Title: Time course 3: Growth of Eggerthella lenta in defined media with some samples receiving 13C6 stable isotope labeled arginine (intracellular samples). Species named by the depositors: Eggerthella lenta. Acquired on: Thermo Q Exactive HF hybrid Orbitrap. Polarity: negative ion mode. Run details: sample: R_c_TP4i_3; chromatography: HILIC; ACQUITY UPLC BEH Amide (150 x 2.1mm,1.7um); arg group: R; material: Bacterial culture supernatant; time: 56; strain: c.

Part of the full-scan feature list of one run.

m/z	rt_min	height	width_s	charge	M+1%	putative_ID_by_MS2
212.8852	1.22	1.8e5	5	-	-
116.9286	1.23	1.1e6	8	-	-
336.8590	1.23	2.9e5	6	1	9
146.9660	1.23	2.5e5	6	-	-
163.9289	1.23	1.8e5	6	-	-
240.9111	1.24	2.5e5	5	-	-
167.0714	1.25	2.8e5	3	-	-
140.9861	1.25	2.1e5	5	-	-
129.0558	1.26	6.3e5	3	-	-
130.0873	1.26	4.4e5	11	1	8
171.0663	1.26	2.2e5	3	-	-
228.9697	1.26	2.1e5	11	-	-
112.9630	1.28	9.8e5	4	-	-
299.9192	1.28	9.3e5	9	1	13
243.1603	1.28	5.7e5	2	-	-
197.9633	1.28	2.8e5	11	-	-
210.8842	1.29	3.2e5	9	-	-
68.9958	1.31	1.4e7	5	1	1
265.8774	1.31	7.3e5	10	-	-
112.9856	1.32	1.1e8	5	1	2
226.9786	1.32	5.9e6	5	1	5	C4HF6O4-
394.8908	1.32	3.5e6	3	1	8
248.9605	1.32	1.7e6	4	1	7	C4F6NaO4-
343.8936	1.32	1.1e6	6	1	6
316.8746	1.32	5.7e5	5	1	5
258.9159	1.32	3.2e5	7	-	-
393.8938	1.32	2.7e5	3	-	-
326.9035	1.32	2.6e5	6	1	10
530.8660	1.32	2.5e5	3	-	-
367.9067	1.32	2.3e5	6	1	17
309.9012	1.32	2.1e5	3	-	-
212.8816	1.32	2.0e5	7	-	-
392.8956	1.32	1.8e5	3	-	-
68.9958	1.34	1.6e7	5	1	1
242.1764	1.34	7.2e5	3	1	14
117.0193	1.34	5.9e5	8	-	-
118.0510	1.34	1.7e5	116	-	-
91.0039	1.37	1.9e6	5	-	-
228.1606	1.37	3.1e5	3	-	-
68.9958	1.40	2.0e6	4	-	-
61.9883	1.40	1.2e6	3	-	-
117.0193	1.42	5.7e5	4	-	-
116.0353	1.42	5.0e5	7	-	-
214.1450	1.42	1.8e5	3	-	-
187.0977	1.43	1.1e6	3	1	10
115.9207	1.43	3.0e5	54	-	-
61.9883	1.45	1.6e6	3	-	-
134.8652	1.45	3.8e5	39	-	-
132.8679	1.46	5.1e5	8	-	-
100.9337	1.49	2.0e5	24	-	-
61.9883	1.50	1.8e6	5	-	-
117.0194	1.50	6.2e5	10	-	-
117.0557	1.53	3.2e5	2	1	7
116.0354	1.56	4.8e5	6	-	-
173.0820	1.56	4.1e5	3	-	-
186.1136	1.60	2.0e5	4	1	10
82.9542	1.63	4.6e5	4	-	-
116.0354	1.65	5.2e5	15	-	-
61.9883	1.66	1.7e6	9	-	-
117.0194	1.66	5.8e5	7	-	-
102.9488	1.66	3.7e5	22	-	-
131.0714	1.67	6.6e5	6	1	6
68.9958	1.70	2.7e5	22	-	-
165.0193	1.72	4.0e5	4	1	9
159.0663	1.72	2.0e5	4	1	8
187.8611	1.75	1.2e6	38	-	-
132.8679	1.75	4.5e5	7	-	-
61.9883	1.77	1.9e6	5	-	-
189.8582	1.77	7.4e5	38	-	-
117.0194	1.77	5.7e5	10	-	-
137.0357	1.77	5.1e5	4	1	7	C6H5N2O2-
197.8899	1.77	1.9e5	36	-	-
61.9883	1.79	1.9e6	3	-	-
61.9883	1.91	1.8e6	5	-	-
132.8679	1.92	4.5e5	12	-	-
165.0557	1.92	2.5e5	12	1	10	3-phenyllactic acid, C9H10O3 [M-H]-
117.0194	1.94	5.4e5	5	-	-
116.0354	1.94	4.4e5	17	-	-
102.9488	1.94	3.1e5	11	-	-
61.9883	2.02	4.4e6	2	-	-
61.9883	2.03	6.2e6	3	-	-
145.0507	2.03	4.7e5	4	1	6
61.9882	2.04	5.6e6	3	-	-
91.0037	2.07	2.9e6	22	-	-
117.0194	2.07	5.7e5	10	-	-
242.8992	2.07	4.1e5	8	-	-
213.9168	2.07	2.5e5	8	-	-
61.9883	2.08	8.0e6	4	-	-
195.9061	2.08	2.1e6	8	1	2
239.9039	2.08	1.6e6	8	-	-
207.9187	2.08	5.2e5	13	-	-
60.4751	2.08	2.2e5	8	-	-
241.8991	2.09	2.5e7	8	-	-
243.8993	2.09	5.5e6	8	1	0
214.8801	2.09	4.8e6	14	-	-
240.9023	2.09	6.7e5	8	-	-
146.9660	2.09	6.2e5	28	-	-
224.9089	2.09	6.0e5	14	-	-
248.9219	2.09	4.9e5	13	-	-
103.9201	2.09	3.3e5	7	-	-
212.8848	2.09	3.2e5	15	-	-
247.8924	2.09	2.9e5	8	1	12
60.4761	2.09	2.2e5	8	-	-
244.8969	2.09	2.1e5	8	-	-
149.9128	2.09	1.9e5	8	-	-
163.9288	2.09	1.7e5	10	-	-
216.8771	2.10	1.5e6	14	-	-
61.9883	2.11	8.1e6	5	-	-
168.8871	2.11	4.8e5	13	1	3
100.9337	2.11	2.2e5	20	-	-
292.8964	2.11	2.0e5	13	-	-
91.0037	2.12	2.7e6	17	-	-
61.9883	2.15	3.8e6	7	-	-
117.0194	2.17	5.5e5	8	-	-
61.9883	2.23	2.0e6	4	-	-
171.0122	2.23	3.6e5	12	-	-
115.9207	2.28	2.9e5	18	-	-
102.9488	2.28	2.7e5	88	-	-
61.9883	2.33	2.4e6	7	-	-
117.0194	2.33	5.4e5	10	-	-
111.0200	2.36	7.4e6	6	1	4
117.0194	2.40	5.7e5	7	-	-
116.0354	2.40	4.2e5	17	-	-
116.9286	2.40	3.1e5	29	-	-
129.0558	2.40	3.1e5	7	1	7
61.9883	2.41	2.2e6	6	-	-
91.0038	2.48	2.4e6	4	-	-
117.0194	2.48	5.3e5	24	-	-
61.9883	2.49	1.7e6	5	-	-
91.0037	2.51	2.6e6	10	-	-
115.9208	2.53	3.1e5	7	-	-
116.0354	2.54	4.0e5	9	-	-
116.0354	2.62	3.9e5	15	-	-
61.9883	2.65	1.9e6	5	-	-
131.0350	2.65	2.0e5	10	1	6	C5H7O4-
91.0038	2.68	2.4e6	5	-	-
91.0037	2.70	2.5e6	4	-	-
61.9883	2.70	1.9e6	2	-	-
105.0174	2.71	3.0e5	4	-	-
104.0209	2.75	2.2e5	7	-	-
61.9883	2.79	2.0e6	14	-	-
205.0141	2.79	5.6e5	17	1	2
105.0172	2.79	5.2e5	19	-	-
135.0107	2.79	4.5e5	31	1	3
204.0177	2.79	4.1e5	17	1	2
133.0122	2.79	3.0e5	15	-	-
91.0038	2.80	2.6e6	6	-	-
89.0053	2.80	3.7e5	11	-	-
116.9286	2.83	2.3e5	6	-	-
116.0354	2.87	3.5e5	7	-	-
104.0209	2.88	2.1e5	14	-	-
68.9959	2.89	1.9e5	7	-	-
61.9882	2.90	1.6e6	5	-	-
61.9883	2.92	1.8e6	6	-	-
117.0194	2.96	5.2e5	17	-	-
89.0053	2.96	3.0e5	20	-	-
133.0122	2.96	2.1e5	8	-	-
91.0037	2.97	2.4e6	4	-	-
116.0354	3.00	4.2e5	8	-	-
91.0037	3.02	2.6e6	7	-	-
61.9883	3.02	2.0e6	10	-	-
68.9958	3.02	2.1e5	33	-	-
115.9208	3.09	3.1e5	23	-	-
116.0354	3.11	3.9e5	12	-	-
61.9883	3.12	1.9e6	4	-	-
61.9883	3.17	1.7e6	5	-	-
61.9883	3.26	1.6e6	5	-	-
181.0719	3.36	3.8e5	7	1	7
61.9883	3.40	1.8e6	12	-	-
61.9883	3.41	1.8e6	3	-	-
116.0354	3.44	3.8e5	30	-	-	C4H6NO3-
91.0037	3.45	2.6e6	10	-	-
115.9207	3.55	3.3e5	5	-	-
116.9286	3.55	2.7e5	49	-	-
68.9958	3.56	2.1e5	13	-	-
61.9883	3.60	1.6e6	5	-	-
91.0037	3.65	2.7e6	3	-	-
61.9883	3.65	1.8e6	5	-	-
89.0245	3.66	2.4e5	7	-	-
91.0038	3.73	2.9e6	5	-	-
61.9883	3.74	1.9e6	7	-	-
116.0354	3.74	3.7e5	9	-	-	C4H6NO3-
105.9895	3.74	3.0e5	110	-	-
117.0194	3.75	4.1e6	9	1	4
255.8224	3.75	1.9e5	50	-	-
257.8194	3.75	1.8e5	50	-	-
116.9286	3.82	2.5e5	25	-	-
68.9958	3.82	2.0e5	8	-	-
128.0356	3.84	3.0e5	3	-	-
91.0037	3.95	2.7e6	15	-	-
61.9883	3.95	1.5e6	6	-	-
89.0245	3.95	7.7e5	41	-	-
115.9208	3.95	3.6e5	20	-	-
185.0126	3.96	2.3e5	12	1	4
100.9337	3.96	1.7e5	26	-	-
68.9958	4.07	3.3e5	8	-	-
140.9863	4.08	2.6e5	11	-	-
91.0038	4.11	2.8e6	6	-	-
61.9883	4.11	1.6e6	8	-	-
116.0354	4.11	4.1e5	26	-	-	C4H6NO3-
105.9895	4.11	3.2e5	31	-	-
61.9883	4.16	1.7e6	5	-	-
91.0038	4.23	2.0e6	3	-	-
68.9958	4.27	2.3e5	6	-	-
61.9883	4.32	2.0e6	10	-	-
68.9958	4.32	2.3e5	4	-	-
116.0354	4.33	4.4e5	8	-	-
91.0037	4.40	2.8e6	5	-	-
91.0038	4.42	2.4e6	3	-	-
68.9958	4.43	2.1e5	13	-	-
117.0194	4.48	5.5e5	9	-	-
243.8994	4.48	4.9e5	60	-	-
245.8949	4.49	1.9e5	60	-	-
116.0354	4.53	4.0e5	13	-	-	C4H6NO3-
89.0245	4.53	3.2e5	10	-	-
116.9286	4.53	2.0e5	6	-	-
61.9883	4.55	2.0e6	4	-	-
214.8802	4.58	2.7e6	79	-	-
216.8770	4.58	8.2e5	79	-	-
132.8679	4.58	5.3e5	24	-	-
61.9883	4.61	1.5e6	3	-	-
61.9883	4.63	2.0e6	7	-	-
241.8992	4.63	1.7e6	49	1	2
117.0194	4.63	6.3e5	9	-	-
116.0354	4.63	5.2e5	9	-	-	C4H6NO3-
224.9089	4.63	3.3e5	67	-	-
168.8871	4.63	2.6e5	73	-	-
89.0245	4.67	2.3e5	8	-	-
91.0038	4.70	2.3e6	5	-	-
130.0874	4.70	1.8e5	46	-	-
91.0037	4.79	2.9e6	5	-	-
61.9883	4.79	1.9e6	10	-	-
116.0354	4.81	4.7e5	13	-	-	C4H6NO3-
105.9895	4.81	3.1e5	58	-	-
102.9488	4.81	2.7e5	22	-	-
189.9317	4.81	1.9e5	69	-	-
116.9286	4.86	2.0e5	19	-	-
61.9883	4.87	1.9e6	4	-	-
116.0354	4.93	4.3e5	5	-	-	C4H6NO3-
91.0038	4.96	2.6e6	4	-	-
61.9883	4.97	1.7e6	4	-	-
89.0245	4.97	1.9e5	10	-	-
61.9883	5.02	1.6e6	3	-	-
132.8679	5.07	6.5e5	34	-	-
116.0354	5.07	5.7e5	17	-	-	C4H6NO3-
197.8899	5.07	2.6e5	133	-	-
102.9488	5.07	2.4e5	41	-	-
91.0038	5.08	2.9e6	6	-	-
61.9883	5.08	1.8e6	4	-	-
61.9883	5.11	1.3e6	3	-	-
91.0038	5.19	2.9e6	5	-	-
61.9883	5.19	1.7e6	6	-	-
132.8679	5.22	6.1e5	14	-	-
91.0038	5.23	2.5e6	5	-	-
61.9883	5.27	1.7e6	10	-	-
116.0354	5.33	5.9e5	26	-	-	C4H6NO3-
61.9883	5.34	1.9e6	6	-	-
91.0037	5.41	2.7e6	5	-	-
160.8421	5.42	6.3e5	29	-	-
61.9883	5.52	1.9e6	4	-	-
91.0038	5.56	3.0e6	11	-	-
61.9883	5.57	2.0e6	8	-	-
146.9660	5.67	9.9e5	115	-	-
132.8679	5.67	5.9e5	15	-	-
130.0874	5.67	2.1e5	103	-	-
116.0354	5.69	5.5e5	5	-	-	C4H6NO3-
61.9883	5.70	2.1e6	11	-	-
61.9883	5.74	1.6e6	4	-	-
112.9857	5.76	1.2e6	18	-	-
91.0038	5.79	2.8e6	14	-	-
61.9883	5.80	2.0e6	4	-	-
160.8422	5.80	8.7e5	23	-	-
61.9883	5.88	1.9e6	2	-	-
91.0037	5.93	2.9e6	3	-	-
61.9883	5.94	2.1e6	9	-	-
61.9883	5.97	2.1e6	5	-	-
91.0038	6.04	2.8e6	7	-	-
91.0038	6.07	2.7e6	7	-	-
61.9883	6.07	2.1e6	11	-	-
160.8422	6.08	1.3e6	18	-	-
91.0037	6.10	2.7e6	3	-	-
91.0038	6.15	3.0e6	8	-	-
61.9883	6.17	1.9e6	6	-	-
61.9884	6.25	1.9e6	5	-	-
61.9883	6.36	2.1e6	8	-	-
61.9883	6.39	1.9e6	3	-	-
116.0355	6.40	4.7e5	6	-	-	C4H6NO3-
61.9883	6.42	1.9e6	4	-	-
61.9883	6.44	1.9e6	4	-	-
132.8679	6.44	7.9e5	46	-	-
91.0037	6.47	2.9e6	4	-	-
61.9883	6.47	2.1e6	5	-	-
132.8679	6.54	1.1e6	7	-	-
134.8654	6.54	9.8e5	18	-	-
136.8631	6.54	3.0e5	59	-	-
180.8997	6.54	2.4e5	95	-	-
126.8810	6.54	1.8e5	36	-	-
187.8612	6.55	4.7e6	22	1	2
61.9883	6.55	2.1e6	6	-	-
191.8552	6.55	4.4e5	22	-	-
141.8681	6.55	4.1e5	22	-	-
185.8658	6.55	2.9e5	22	-	-
143.8651	6.55	2.4e5	22	-	-
172.8679	6.55	2.0e5	36	-	-
116.0356	6.57	4.2e5	3	-	-	C4H6NO3-
170.8709	6.57	3.3e5	38	-	-
160.8421	6.58	9.8e6	6	-	-
162.8391	6.58	8.6e6	6	1	2
158.8467	6.58	6.0e5	6	-	-
265.8511	6.58	2.5e5	2	-	-
166.8333	6.58	2.3e5	7	-	-
161.8424	6.59	2.8e5	8	-	-
181.8375	6.59	2.2e5	12	-	-
94.9251	6.59	4.1e5	3	-	-
255.8224	6.63	1.5e7	5	-	-
257.8194	6.63	1.4e7	5	-	-
259.8163	6.63	4.8e6	5	-	-
253.8269	6.63	9.4e5	5	-	-
256.8221	6.63	9.0e5	5	-	-
258.8190	6.63	8.9e5	5	1	13
261.8133	6.63	5.7e5	5	-	-
297.8692	6.63	5.0e5	7	-	-
299.8663	6.63	4.1e5	7	-	-
261.8925	6.63	2.7e5	8	-	-
232.8538	6.63	2.5e5	4	-	-
153.8686	6.64	6.0e6	5	-	-
155.8657	6.64	3.9e6	5	-	-
154.8688	6.64	6.7e5	5	-	-
157.8627	6.64	5.4e5	6	-	-
221.8424	6.64	4.4e5	5	-	-
151.8741	6.64	2.8e5	5	-	-
80.9749	6.64	2.6e5	4	-	-
199.8540	6.64	2.2e5	3	-	-
285.8143	6.64	2.0e5	6	-	-
197.8080	6.65	6.0e7	9	1	2
195.8111	6.65	5.0e7	9	-	-
201.8021	6.65	6.5e6	7	1	2
174.8396	6.65	3.4e6	5	-	-
172.8425	6.65	3.4e6	5	-	-
91.0037	6.65	3.2e6	7	-	-
193.8157	6.65	2.9e6	9	-	-
196.8114	6.65	1.0e6	9	-	-
176.8366	6.65	9.9e5	5	-	-
219.8454	6.65	7.3e5	7	-	-
156.8658	6.65	4.8e5	5	-	-
199.7537	6.65	4.2e5	7	-	-
173.8427	6.65	4.0e5	5	-	-
175.8398	6.65	3.6e5	4	-	-
315.8335	6.65	2.2e5	8	-	-
283.8172	6.65	2.1e5	5	-	-
170.8482	6.65	1.8e5	4	-	-
96.9697	6.66	2.9e5	7	-	-
164.8394	6.67	3.9e5	6	-	-
199.8588	6.67	2.4e5	9	-	-
117.0193	6.68	1.0e6	7	-	-
162.8424	6.68	3.5e5	4	-	-
166.8357	6.68	2.2e5	4	-	-
179.8405	6.68	2.0e5	12	-	-
211.8309	6.68	2.0e5	7	-	-
207.8368	6.69	4.8e6	8	1	1
100.9336	6.69	6.1e5	4	-	-
163.8469	6.69	4.7e5	7	-	-
203.8444	6.69	3.0e5	9	-	-
205.8398	6.70	5.0e6	8	-	-
125.8731	6.70	5.3e5	9	-	-
413.6503	6.70	4.7e5	4	-	-
197.7541	6.70	3.1e5	4	-	-
127.8702	6.70	3.0e5	8	-	-
195.7579	6.70	2.5e5	4	-	-
128.0354	6.71	9.5e5	119	-	-
116.0353	6.71	7.7e5	12	-	-
161.8498	6.71	4.7e5	8	-	-
411.6532	6.71	4.6e5	4	-	-
415.6472	6.71	2.8e5	4	-	-
409.6565	6.71	1.9e5	4	-	-
130.0509	6.71	1.8e5	6	-	-
441.6815	6.72	2.9e5	4	-	-
439.6845	6.73	2.6e5	4	-	-
184.8684	6.73	2.4e5	4	-	-
443.6786	6.73	2.1e5	4	-	-
121.9046	6.73	1.8e5	9	-	-
163.8974	6.74	1.0e6	8	-	-
215.8686	6.74	5.7e5	8	-	-
297.7334	6.74	4.6e5	4	1	13
217.8656	6.74	4.5e5	6	-	-
101.9338	6.74	4.3e5	2	-	-
295.7364	6.74	3.9e5	4	1	14
182.8713	6.74	3.7e5	8	-	-
165.8944	6.74	3.4e5	9	-	-
277.7702	6.74	2.0e5	3	1	13
192.0667	6.74	1.8e5	78	-	-
221.8425	6.75	4.1e5	4	-	-
216.8538	6.75	2.4e5	7	-	-
219.8455	6.76	6.2e5	4	-	-
299.8663	6.76	5.2e5	4	-	-
265.8511	6.76	5.1e5	4	-	-
119.9075	6.76	5.0e5	9	-	-
297.8693	6.76	4.8e5	4	-	-
315.8335	6.76	4.0e5	3	1	11
261.8925	6.76	3.9e5	4	-	-
